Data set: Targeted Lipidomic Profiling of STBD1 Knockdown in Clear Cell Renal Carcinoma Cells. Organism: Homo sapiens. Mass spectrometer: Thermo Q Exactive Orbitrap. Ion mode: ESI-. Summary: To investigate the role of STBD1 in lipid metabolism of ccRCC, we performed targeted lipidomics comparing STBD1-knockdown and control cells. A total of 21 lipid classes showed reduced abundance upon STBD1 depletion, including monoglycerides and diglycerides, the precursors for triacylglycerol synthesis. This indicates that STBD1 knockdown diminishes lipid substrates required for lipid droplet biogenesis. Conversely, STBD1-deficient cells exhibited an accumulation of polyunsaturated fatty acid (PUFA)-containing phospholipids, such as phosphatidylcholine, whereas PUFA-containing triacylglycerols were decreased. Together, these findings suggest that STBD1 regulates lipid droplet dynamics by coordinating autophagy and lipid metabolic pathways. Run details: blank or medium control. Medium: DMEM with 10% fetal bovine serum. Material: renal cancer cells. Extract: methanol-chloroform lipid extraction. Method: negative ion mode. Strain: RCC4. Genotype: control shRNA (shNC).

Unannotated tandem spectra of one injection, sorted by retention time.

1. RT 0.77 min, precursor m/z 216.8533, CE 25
100.9322[335] 101.0707[269] 115.9195[878] 116.9273[999] 128.0341[279] 158.9745[475]
173.0923[601] 187.1080[564] 199.0720[772] 216.8531[347]

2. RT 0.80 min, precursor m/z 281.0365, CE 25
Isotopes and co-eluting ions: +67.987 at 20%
92.9262[46] 94.9237[143] 111.0186[56] 112.9843[259] 127.0503[35] 145.0609[999]
167.0429[403] 187.0508[39] 213.0489[400] 243.0623[151]

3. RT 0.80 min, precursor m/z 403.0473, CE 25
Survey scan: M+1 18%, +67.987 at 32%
85.0083[24] 112.9843[87] 115.9195[49] 135.0307[51] 158.9746[71] 214.0787[26]
267.0735[999] 289.0566[43] 335.0603[232]

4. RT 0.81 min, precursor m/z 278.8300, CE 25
92.9266[206] 94.9234[227] 99.9243[232] 100.9322[352] 111.0186[291] 115.9194[921]
116.9270[396] 189.0582[337] 242.9607[709] 243.0626[999]

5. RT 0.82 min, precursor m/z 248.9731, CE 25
112.9843[424] 154.9728[22] 181.0692[5] 248.9731[999]

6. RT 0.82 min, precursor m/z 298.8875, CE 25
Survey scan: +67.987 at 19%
89.0225[117] 94.9237[999] 102.9551[245] 104.9522[213] 187.0418[90] 187.1085[136]
197.0924[272] 231.0801[200] 231.1340[119] 260.0921[79]

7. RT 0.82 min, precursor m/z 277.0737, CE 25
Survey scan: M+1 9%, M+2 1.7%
89.0230[46] 113.0230[22] 115.0195[68] 146.0814[28] 157.0304[125] 187.0412[326]
217.0521[149] 217.1186[21] 247.0638[9] 277.0736[999]

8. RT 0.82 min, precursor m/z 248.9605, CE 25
112.9844[999] 154.9729[40] 181.0694[16]

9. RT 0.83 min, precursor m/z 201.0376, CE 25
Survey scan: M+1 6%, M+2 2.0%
89.0230[999] 99.9244[19] 115.0194[10] 115.9194[23] 158.9747[13] 201.0378[87]

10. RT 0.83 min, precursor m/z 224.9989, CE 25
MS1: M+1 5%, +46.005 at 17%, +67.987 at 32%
89.0230[581] 98.9371[35] 112.9843[999] 113.9252[97] 129.0159[74] 131.0115[859]
156.9801[45] 157.0112[367] 163.1122[159] 179.0554[196]

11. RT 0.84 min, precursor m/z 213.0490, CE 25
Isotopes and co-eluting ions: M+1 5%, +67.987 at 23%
115.9195[28] 118.9225[14] 125.0342[12] 127.0502[85] 128.0341[27] 145.0609[999]
145.0851[12] 171.9459[16] 213.0528[18]

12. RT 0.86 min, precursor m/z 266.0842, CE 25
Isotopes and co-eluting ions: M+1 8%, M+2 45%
112.9839[40] 113.9875[16] 114.0226[16] 115.0196[999] 116.9273[22] 124.9404[13]
135.0304[16] 136.0384[14] 150.0554[17] 266.0843[837]

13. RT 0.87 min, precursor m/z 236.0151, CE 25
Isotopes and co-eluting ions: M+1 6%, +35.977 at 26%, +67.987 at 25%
87.9234[46] 103.9190[113] 106.9421[24] 124.0062[53] 146.9374[42] 168.0271[999]
222.9420[25] 236.0153[123]

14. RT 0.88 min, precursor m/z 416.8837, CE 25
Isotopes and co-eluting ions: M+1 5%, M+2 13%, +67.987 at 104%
79.1800[94] 81.8481[120] 97.4772[191] 112.9844[999] 124.5282[108] 143.6871[104]
180.9720[108] 341.3845[122]

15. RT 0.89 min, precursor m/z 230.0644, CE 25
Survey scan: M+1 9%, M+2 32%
82.9258[65] 86.9252[83] 89.0223[288] 99.9243[136] 118.0498[999] 146.0456[185]
185.9612[115] 230.0645[154]

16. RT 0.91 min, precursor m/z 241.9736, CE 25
97.9300[864] 113.9252[57] 153.9569[153] 168.0282[59] 168.0421[155] 171.9674[488]
174.0585[178] 181.1594[345] 224.1649[63] 225.1493[999]

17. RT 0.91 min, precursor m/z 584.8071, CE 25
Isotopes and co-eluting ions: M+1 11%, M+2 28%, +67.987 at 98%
77.8940[187] 112.9841[999] 123.1567[195] 137.1603[191] 183.1430[189] 209.9165[190]

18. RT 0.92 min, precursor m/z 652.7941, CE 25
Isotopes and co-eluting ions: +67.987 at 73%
75.0065[113] 112.9843[999] 133.9002[126] 180.9729[262] 248.9604[532] 262.8188[124]
593.0311[126]

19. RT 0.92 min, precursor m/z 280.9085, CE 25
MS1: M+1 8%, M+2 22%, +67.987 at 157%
94.7999[125] 97.4757[148] 112.9842[999] 154.0862[890]

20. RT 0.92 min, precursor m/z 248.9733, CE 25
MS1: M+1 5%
112.9843[8] 248.9732[999]

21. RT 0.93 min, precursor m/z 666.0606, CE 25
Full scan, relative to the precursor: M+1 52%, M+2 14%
93.0884[18] 462.4990[17] 616.6323[22] 666.0594[999]

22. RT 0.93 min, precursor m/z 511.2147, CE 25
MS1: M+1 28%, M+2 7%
98.9377[23] 100.9385[20] 113.9245[67] 114.9327[28] 115.9194[30] 142.1174[18]
256.8253[20] 358.3680[18] 454.2992[19] 511.2148[999]

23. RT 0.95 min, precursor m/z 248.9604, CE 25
112.9844[999]

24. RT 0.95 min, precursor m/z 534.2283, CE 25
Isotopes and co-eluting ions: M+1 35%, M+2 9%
90.0610[38] 100.9322[401] 115.9194[999] 158.9746[916] 298.8986[31] 428.9357[30]

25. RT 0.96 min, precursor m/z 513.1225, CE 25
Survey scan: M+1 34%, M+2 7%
99.9242[30] 100.9323[266] 115.9195[999] 116.9273[282] 132.9226[11] 183.9472[16]
196.9544[45] 361.0396[26] 495.1151[14] 513.1252[135]

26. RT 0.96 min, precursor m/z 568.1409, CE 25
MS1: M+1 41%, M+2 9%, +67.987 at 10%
78.8874[45] 85.8716[43] 99.9244[999] 116.9268[49] 130.8366[45] 176.0918[44]
247.9789[50] 296.9774[49] 498.1356[822] 504.3369[50]

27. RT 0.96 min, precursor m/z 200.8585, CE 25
75.0070[25] 89.0231[102] 97.0277[26] 99.9244[207] 115.9192[33] 116.9272[30]
139.1120[56] 157.0856[29] 183.1025[41] 200.8587[999]

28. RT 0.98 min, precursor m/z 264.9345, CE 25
96.9587[999] 112.9844[222]

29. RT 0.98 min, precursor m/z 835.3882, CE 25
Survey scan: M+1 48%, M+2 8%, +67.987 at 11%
85.0281[30] 97.0279[12] 133.0649[45] 208.8454[10] 438.1972[12] 439.1932[115]
507.2196[17] 567.2412[10] 701.3120[19] 835.3875[999]

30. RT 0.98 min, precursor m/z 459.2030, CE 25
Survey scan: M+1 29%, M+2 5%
161.0921[744] 194.8978[797] 206.8970[999] 274.7430[913]

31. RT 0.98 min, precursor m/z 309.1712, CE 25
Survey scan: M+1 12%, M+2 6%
99.0074[999] 115.9190[122] 157.0112[120] 167.1066[123] 179.1072[390] 209.1542[955]
219.1755[252] 244.8493[102] 291.1976[116] 309.1715[873]

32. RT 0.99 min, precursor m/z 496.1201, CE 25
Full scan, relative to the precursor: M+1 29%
107.0549[32] 115.9198[40] 116.9271[56] 189.2086[34] 496.1192[999]

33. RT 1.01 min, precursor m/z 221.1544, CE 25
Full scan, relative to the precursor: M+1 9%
207.1391[10] 221.1543[999]

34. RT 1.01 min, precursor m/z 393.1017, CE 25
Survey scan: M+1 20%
99.9243[152] 100.9317[31] 104.9525[30] 116.9272[156] 171.9460[354] 199.7691[33]
320.0714[102] 336.0303[37] 375.0918[45] 393.1014[999]

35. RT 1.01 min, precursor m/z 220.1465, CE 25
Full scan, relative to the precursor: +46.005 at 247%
135.1382[13] 160.9662[15] 172.0756[14] 180.0229[15] 202.7902[15] 220.1466[999]

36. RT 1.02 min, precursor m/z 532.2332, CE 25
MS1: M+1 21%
249.0679[878] 264.0121[797] 450.3224[731] 467.6556[999] 527.9847[812]

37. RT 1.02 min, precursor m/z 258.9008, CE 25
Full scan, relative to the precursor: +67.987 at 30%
99.9245[190] 157.1223[15] 200.8304[19] 200.8584[999] 215.8165[21]

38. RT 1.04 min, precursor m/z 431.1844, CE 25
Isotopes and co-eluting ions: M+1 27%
97.4774[999] 133.6301[360] 158.6039[448] 167.3933[471] 345.5732[450] 423.7121[421]

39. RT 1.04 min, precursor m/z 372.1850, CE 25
76.0735[60] 100.9322[288] 115.9196[999] 116.9274[234] 236.0150[78] 372.1832[103]

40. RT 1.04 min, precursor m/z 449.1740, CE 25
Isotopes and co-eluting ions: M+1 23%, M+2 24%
83.2597[542] 87.5565[572] 97.4782[999] 123.8263[552] 145.9582[488] 177.4337[521]
183.9657[572] 280.4242[552] 401.3894[619]

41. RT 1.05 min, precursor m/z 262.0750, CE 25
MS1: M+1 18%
80.7896[72] 97.4751[88] 97.4805[155] 152.4825[67] 262.0742[999]

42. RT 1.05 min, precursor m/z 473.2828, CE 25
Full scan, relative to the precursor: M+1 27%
104.1292[102] 119.9618[85] 222.8958[94] 277.0926[104] 353.3748[105] 393.8327[112]
473.2823[999]

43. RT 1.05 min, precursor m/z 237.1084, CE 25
97.9297[120] 99.9239[172] 237.1089[999]

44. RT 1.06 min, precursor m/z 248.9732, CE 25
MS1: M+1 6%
112.9845[6] 248.9731[999]

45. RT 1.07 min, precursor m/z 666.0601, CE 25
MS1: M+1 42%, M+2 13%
97.4765[35] 157.3231[23] 237.9916[24] 541.8896[29] 666.0600[999]

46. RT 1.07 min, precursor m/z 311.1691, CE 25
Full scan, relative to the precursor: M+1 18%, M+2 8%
100.9321[26] 115.9197[77] 149.0962[19] 158.9750[71] 174.9554[47] 176.0174[18]
311.1688[999]

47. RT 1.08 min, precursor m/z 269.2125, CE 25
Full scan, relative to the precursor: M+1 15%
97.4797[99] 127.0390[85] 269.2129[999]

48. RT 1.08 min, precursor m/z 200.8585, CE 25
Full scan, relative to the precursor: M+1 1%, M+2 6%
99.9244[197] 115.9194[8] 139.1119[9] 200.8587[999]

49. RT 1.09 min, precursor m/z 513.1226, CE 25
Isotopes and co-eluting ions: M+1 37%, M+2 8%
99.9238[29] 100.9323[242] 115.9195[999] 116.9275[217] 196.9545[45] 361.0394[62]
419.1312[31] 459.8145[29] 513.1212[146]

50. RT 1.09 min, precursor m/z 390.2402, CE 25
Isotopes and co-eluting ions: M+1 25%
79.9399[28] 143.9492[29] 276.0677[31] 390.2400[999]

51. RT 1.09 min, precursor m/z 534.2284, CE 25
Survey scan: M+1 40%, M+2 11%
78.2230[651] 97.4781[999] 107.7688[783] 109.5694[645] 120.7457[605] 139.6625[772]
175.6307[813] 393.9291[713]

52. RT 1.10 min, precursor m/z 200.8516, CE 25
99.9244[999] 100.9322[25] 115.9195[34] 139.1122[31]

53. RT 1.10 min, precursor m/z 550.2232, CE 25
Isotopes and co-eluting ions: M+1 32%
77.8411[789] 97.4777[915] 111.6536[901] 115.9194[999] 128.8318[773] 243.7339[757]

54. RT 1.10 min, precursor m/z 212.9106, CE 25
118.9230[952] 145.0608[305] 169.1225[106] 197.9917[66] 212.9106[999]

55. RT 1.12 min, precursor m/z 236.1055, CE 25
87.9232[261] 103.9188[501] 106.9421[134] 146.9377[163] 154.1515[83] 168.0274[599]
218.0922[86] 236.1057[999]

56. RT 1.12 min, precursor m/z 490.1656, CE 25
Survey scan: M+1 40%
99.9248[105] 116.9270[145] 130.9635[115] 189.2067[110] 204.9133[111] 401.4719[141]
490.1647[999]

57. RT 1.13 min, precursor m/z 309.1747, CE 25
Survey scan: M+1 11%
137.0000[57] 234.0403[52] 235.8262[46] 255.1344[50] 309.1746[999]

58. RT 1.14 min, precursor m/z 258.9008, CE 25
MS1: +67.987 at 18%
99.9245[183] 200.8282[15] 200.8584[999] 215.8170[14]

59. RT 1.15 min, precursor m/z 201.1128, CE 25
99.9244[999] 100.9249[58] 115.9192[38] 139.1122[56] 201.1124[139]

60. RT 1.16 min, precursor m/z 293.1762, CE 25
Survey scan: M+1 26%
193.1594[115] 199.8706[84] 220.1462[126] 221.1540[882] 236.1051[999] 293.1785[738]

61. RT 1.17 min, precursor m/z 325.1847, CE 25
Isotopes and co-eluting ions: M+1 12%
90.1123[21] 184.9107[25] 192.0771[22] 222.8789[23] 325.1843[999]

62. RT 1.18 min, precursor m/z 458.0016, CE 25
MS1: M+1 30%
100.1289[279] 299.1054[293] 369.0134[427] 413.0013[999] 436.7349[311]

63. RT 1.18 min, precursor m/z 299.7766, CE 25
199.8504[653] 214.2393[96] 278.0068[102] 299.7769[999]

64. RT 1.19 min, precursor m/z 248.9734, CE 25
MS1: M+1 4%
248.9194[7] 248.9732[999] 249.0159[6] 249.0267[7]

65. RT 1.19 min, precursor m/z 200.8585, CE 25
99.9244[193] 115.9199[5] 139.1123[7] 200.8587[999]

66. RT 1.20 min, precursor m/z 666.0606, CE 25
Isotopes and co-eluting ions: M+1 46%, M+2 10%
105.9936[13] 107.0088[14] 119.9243[14] 207.8123[14] 366.3204[14] 525.2161[17]
666.0600[999]

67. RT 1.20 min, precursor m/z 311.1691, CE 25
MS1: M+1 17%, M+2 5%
115.9190[32] 158.9749[67] 167.0090[22] 174.9556[58] 186.1104[25] 217.2484[23]
256.0469[25] 292.3113[26] 311.1692[999]

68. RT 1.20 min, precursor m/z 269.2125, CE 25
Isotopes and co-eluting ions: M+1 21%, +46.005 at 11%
111.1468[101] 269.2127[999]

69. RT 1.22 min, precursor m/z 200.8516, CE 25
99.9244[999] 115.9195[30] 139.1120[27]

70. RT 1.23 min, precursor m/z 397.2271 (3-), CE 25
97.4787[198] 113.4105[142] 146.9223[227] 217.4664[152] 290.0999[166] 293.4462[146]
340.5812[159] 357.6180[164] 397.2274[999] 963.3307[184]

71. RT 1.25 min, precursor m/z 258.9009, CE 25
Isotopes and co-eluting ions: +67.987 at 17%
99.9244[191] 200.8584[999] 215.8164[16]

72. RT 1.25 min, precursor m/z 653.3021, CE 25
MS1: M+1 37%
77.2836[79] 96.5087[94] 97.4799[174] 108.7202[92] 110.2380[82] 285.1283[105]
614.5248[101] 653.3007[999]

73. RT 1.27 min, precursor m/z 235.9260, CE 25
87.9235[282] 90.9903[182] 97.4783[303] 103.9189[959] 128.7583[192] 151.9409[197]
168.0268[999] 190.9289[274] 228.3322[204] 233.1632[195]

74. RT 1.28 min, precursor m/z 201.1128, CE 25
99.9244[999] 100.9245[49] 115.9193[42] 139.1120[41] 183.1023[25] 201.1127[113]

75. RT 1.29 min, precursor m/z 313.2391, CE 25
75.0068[505] 100.9319[538] 115.9193[999] 132.8739[179] 140.8782[152] 144.9226[481]
313.2391[524]

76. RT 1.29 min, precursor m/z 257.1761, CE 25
99.9240[283] 115.9191[102] 116.9273[374] 198.8316[113] 198.8641[999] 213.8196[260]
239.1647[159] 257.1748[349]

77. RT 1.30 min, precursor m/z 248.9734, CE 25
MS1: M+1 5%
248.9194[7] 248.9316[5] 248.9731[999] 249.0159[6] 249.0266[8]

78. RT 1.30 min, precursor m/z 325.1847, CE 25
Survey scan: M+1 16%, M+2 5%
128.1660[10] 183.0129[11] 246.0903[10] 302.9954[9] 325.1843[999]

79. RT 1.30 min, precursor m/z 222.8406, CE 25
99.9244[182] 191.2310[14] 199.8506[331] 222.8405[999]

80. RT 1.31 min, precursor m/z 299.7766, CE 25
98.7429[82] 162.0565[98] 199.8507[458] 299.7761[999]

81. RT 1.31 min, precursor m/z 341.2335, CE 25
99.9241[45] 100.9323[241] 115.9194[626] 116.9193[28] 158.9746[575] 199.8507[77]
222.8404[999] 222.8628[30] 223.8408[111] 297.2425[77]

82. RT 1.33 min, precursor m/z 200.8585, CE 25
99.9244[202] 139.1120[9] 200.8587[999]

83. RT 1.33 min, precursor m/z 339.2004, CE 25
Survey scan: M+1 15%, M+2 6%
113.9246[63] 156.9801[47] 162.9704[28] 175.8488[29] 220.8457[178] 238.9820[31]
239.7981[27] 270.1549[32] 339.2000[999]

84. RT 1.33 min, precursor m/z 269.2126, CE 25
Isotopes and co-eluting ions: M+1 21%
120.1265[75] 221.0886[75] 269.2126[999]

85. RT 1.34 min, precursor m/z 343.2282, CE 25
100.9320[508] 115.9192[999] 117.9174[254] 144.9221[336] 158.9745[454] 224.8400[694]
238.8159[236] 315.2536[193]

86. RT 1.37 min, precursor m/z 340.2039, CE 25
99.9239[74] 100.9318[203] 115.9195[521] 158.9746[526] 199.8508[82] 222.8405[999]
225.0967[70] 230.7596[73] 282.9852[70] 340.2032[922]

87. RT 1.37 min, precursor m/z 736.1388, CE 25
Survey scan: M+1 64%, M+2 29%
101.9167[220] 150.0892[165] 164.0098[193] 194.7709[165] 398.8861[183] 551.6245[221]
736.1353[999]

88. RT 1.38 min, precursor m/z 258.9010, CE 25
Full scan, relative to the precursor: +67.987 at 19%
99.9244[182] 200.8584[999] 215.8161[15]

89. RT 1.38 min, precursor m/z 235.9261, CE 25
87.9235[289] 97.4780[326] 103.9191[965] 118.4750[213] 134.3568[200] 145.9296[292]
146.9379[315] 168.0269[999] 190.9279[274] 199.8514[206]

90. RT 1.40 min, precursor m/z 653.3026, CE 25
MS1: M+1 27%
110.8633[171] 237.1607[170] 257.9935[168] 601.3336[178] 653.2992[999]

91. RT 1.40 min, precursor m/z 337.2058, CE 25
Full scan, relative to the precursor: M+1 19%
97.4797[124] 102.7782[79] 149.3914[79] 185.5714[84] 235.0484[79] 284.4394[75]
314.7719[76] 337.2061[999]

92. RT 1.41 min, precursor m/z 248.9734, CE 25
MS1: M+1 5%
248.9193[7] 248.9732[999] 249.0158[7] 249.0264[8]

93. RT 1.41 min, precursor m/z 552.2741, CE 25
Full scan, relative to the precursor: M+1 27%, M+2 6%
229.1956[368] 327.2339[999] 490.2943[350]

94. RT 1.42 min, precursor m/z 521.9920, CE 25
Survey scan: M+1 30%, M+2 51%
77.0810[216] 96.8632[219] 152.9953[359] 254.9372[999] 435.2545[342] 476.9945[690]

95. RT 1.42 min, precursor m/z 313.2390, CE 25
75.0066[774] 75.0105[176] 100.9320[369] 115.9196[999] 123.9477[159] 144.9223[728]
200.8584[197] 313.2393[527]

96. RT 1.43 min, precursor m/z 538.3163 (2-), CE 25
83.9223[485] 105.1777[369] 106.4107[347] 220.1621[385] 478.2916[449] 578.5656[999]
578.6570[833] 702.9871[354]

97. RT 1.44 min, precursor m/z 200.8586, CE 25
99.9244[192] 115.9193[6] 139.1122[9] 200.8587[999]

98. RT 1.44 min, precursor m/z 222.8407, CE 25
99.9245[167] 199.8505[397] 222.8406[999]

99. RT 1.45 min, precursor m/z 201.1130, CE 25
99.9244[999] 100.9247[65] 115.9193[28] 139.1125[53] 183.1021[23] 201.1129[160]

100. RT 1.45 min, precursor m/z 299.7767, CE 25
88.9640[147] 199.8512[536] 287.6827[166] 299.7765[999]

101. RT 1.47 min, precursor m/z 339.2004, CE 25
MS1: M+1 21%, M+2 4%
78.0368[14] 113.9247[18] 115.9188[17] 156.9804[19] 158.9746[15] 220.8463[44]
339.2000[999]

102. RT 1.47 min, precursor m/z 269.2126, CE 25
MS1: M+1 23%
153.0218[81] 167.1014[77] 186.0167[100] 200.8806[182] 223.1985[77] 269.2123[999]

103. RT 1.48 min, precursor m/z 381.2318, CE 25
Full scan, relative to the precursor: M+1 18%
157.9001[123] 163.8214[119] 251.2820[132] 372.2082[131] 372.2568[123] 381.2328[999]

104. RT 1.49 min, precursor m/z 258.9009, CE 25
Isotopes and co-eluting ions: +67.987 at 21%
99.9245[172] 200.8584[999] 215.8173[15]

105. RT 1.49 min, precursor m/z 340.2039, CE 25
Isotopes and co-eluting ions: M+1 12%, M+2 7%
100.9319[239] 115.9193[522] 146.8946[70] 158.9745[579] 173.1055[72] 222.8402[874]
340.2029[999]

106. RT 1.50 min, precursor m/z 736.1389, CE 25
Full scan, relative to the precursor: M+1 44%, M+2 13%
116.9818[96] 215.1858[88] 217.0966[89] 383.3920[105] 466.8421[100] 736.1395[999]

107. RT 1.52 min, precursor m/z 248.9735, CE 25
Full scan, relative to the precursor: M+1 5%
248.9193[7] 248.9316[5] 248.9732[999] 249.0160[6] 249.0265[7]

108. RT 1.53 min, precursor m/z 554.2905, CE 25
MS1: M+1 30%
84.5357[308] 87.8028[306] 88.1273[284] 93.2575[365] 97.4748[299] 101.3782[336]
123.7283[340] 133.7216[339] 329.2502[999] 400.7588[356]

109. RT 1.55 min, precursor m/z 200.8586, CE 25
97.0277[6] 99.9245[196] 115.9194[8] 139.1118[13] 183.1025[7] 200.8588[999]

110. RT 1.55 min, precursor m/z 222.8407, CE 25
99.9244[182] 115.8403[23] 170.1436[23] 199.8506[329] 222.8404[999]

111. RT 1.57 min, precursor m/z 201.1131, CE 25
75.0070[30] 99.9244[999] 100.9241[54] 115.9192[30] 139.1118[76] 183.1032[37]
201.1131[218]

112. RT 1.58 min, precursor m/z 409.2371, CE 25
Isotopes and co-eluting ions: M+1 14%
89.0430[221] 97.4771[408] 108.3877[230] 141.2095[266] 241.2172[999] 242.3225[251]
264.6566[332]

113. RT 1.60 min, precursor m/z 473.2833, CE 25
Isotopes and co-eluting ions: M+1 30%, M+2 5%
270.9455[32] 291.7162[33] 309.0614[30] 473.2825[999]

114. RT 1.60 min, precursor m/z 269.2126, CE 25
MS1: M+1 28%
101.0791[83] 156.0625[89] 200.8799[95] 269.2127[999]

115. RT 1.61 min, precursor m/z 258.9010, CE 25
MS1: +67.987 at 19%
99.9244[226] 146.9379[17] 200.8295[13] 200.8584[999] 215.8170[15]

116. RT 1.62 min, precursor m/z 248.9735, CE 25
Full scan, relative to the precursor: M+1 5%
248.9193[7] 248.9732[999] 249.0157[7] 249.0267[7]

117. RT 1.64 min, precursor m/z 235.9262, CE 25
90.7427[155] 97.4785[252] 103.9190[832] 117.7233[186] 146.9380[272] 168.0268[999]
190.9287[354] 212.8991[172] 229.1067[206]

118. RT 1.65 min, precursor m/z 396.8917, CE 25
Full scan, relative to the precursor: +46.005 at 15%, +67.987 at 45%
76.7030[425] 97.4769[559] 126.6082[458] 146.9225[812] 161.2491[353] 192.9277[999]
217.9144[413]
